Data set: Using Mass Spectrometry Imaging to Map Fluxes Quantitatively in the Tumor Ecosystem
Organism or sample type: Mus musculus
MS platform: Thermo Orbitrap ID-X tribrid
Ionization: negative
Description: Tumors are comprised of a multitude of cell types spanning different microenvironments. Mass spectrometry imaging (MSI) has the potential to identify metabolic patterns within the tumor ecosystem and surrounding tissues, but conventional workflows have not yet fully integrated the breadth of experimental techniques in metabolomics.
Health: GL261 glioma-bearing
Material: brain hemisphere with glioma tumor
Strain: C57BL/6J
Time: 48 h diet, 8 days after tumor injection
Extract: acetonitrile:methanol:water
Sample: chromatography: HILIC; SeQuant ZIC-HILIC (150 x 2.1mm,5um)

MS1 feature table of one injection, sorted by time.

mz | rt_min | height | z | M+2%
172.958 | 1.17 | 9.4e3 | - | -
121.041 | 1.17 | 6.8e3 | - | -
76.012 | 1.17 | 4.3e3 | - | -
96.970 | 1.17 | 3.3e3 | - | -
843.562 | 1.17 | 2.8e3 | - | -
778.564 | 1.17 | 2.7e3 | 1 | -
834.532 | 1.20 | 3.0e4 | 1 | -
108.996 | 1.20 | 9.6e3 | - | -
154.947 | 1.20 | 9.3e3 | - | -
235.954 | 1.20 | 4.7e3 | - | -
778.556 | 1.20 | 3.1e3 | 1 | -
157.051 | 1.23 | 2.5e4 | - | -
95.980 | 1.23 | 2.0e4 | 1 | -
837.543 | 1.23 | 2.7e3 | - | -
763.513 | 1.23 | 2.5e3 | - | -
793.552 | 1.23 | 2.4e3 | - | -
846.590 | 1.23 | 2.2e3 | 1 | -
806.586 | 1.23 | 2.1e3 | - | -
108.996 | 1.26 | 2.6e4 | - | -
129.019 | 1.26 | 1.2e4 | 1 | -
722.515 | 1.26 | 4.6e3 | - | -
77.013 | 1.26 | 4.1e3 | - | -
888.553 | 1.26 | 2.8e3 | - | -
726.547 | 1.26 | 2.6e3 | - | -
885.553 | 1.26 | 2.4e3 | 1 | -
113.061 | 1.26 | 2.3e3 | - | -
121.040 | 1.30 | 2.8e4 | - | -
76.012 | 1.30 | 1.5e4 | - | -
116.927 | 1.30 | 4.1e3 | - | -
773.536 | 1.30 | 2.1e3 | - | -
807.591 | 1.30 | 2.0e3 | - | -
116.072 | 1.30 | 2.0e3 | - | -
820.573 | 1.33 | 2.8e4 | 1 | 20
96.977 | 1.33 | 1.4e4 | - | -
823.583 | 1.33 | 7.0e3 | 1 | -
848.605 | 1.33 | 5.4e3 | - | -
866.556 | 1.33 | 4.3e3 | 1 | -
804.579 | 1.33 | 3.9e3 | - | -
198.954 | 1.33 | 3.4e3 | - | -
885.542 | 1.33 | 3.0e3 | 1 | -
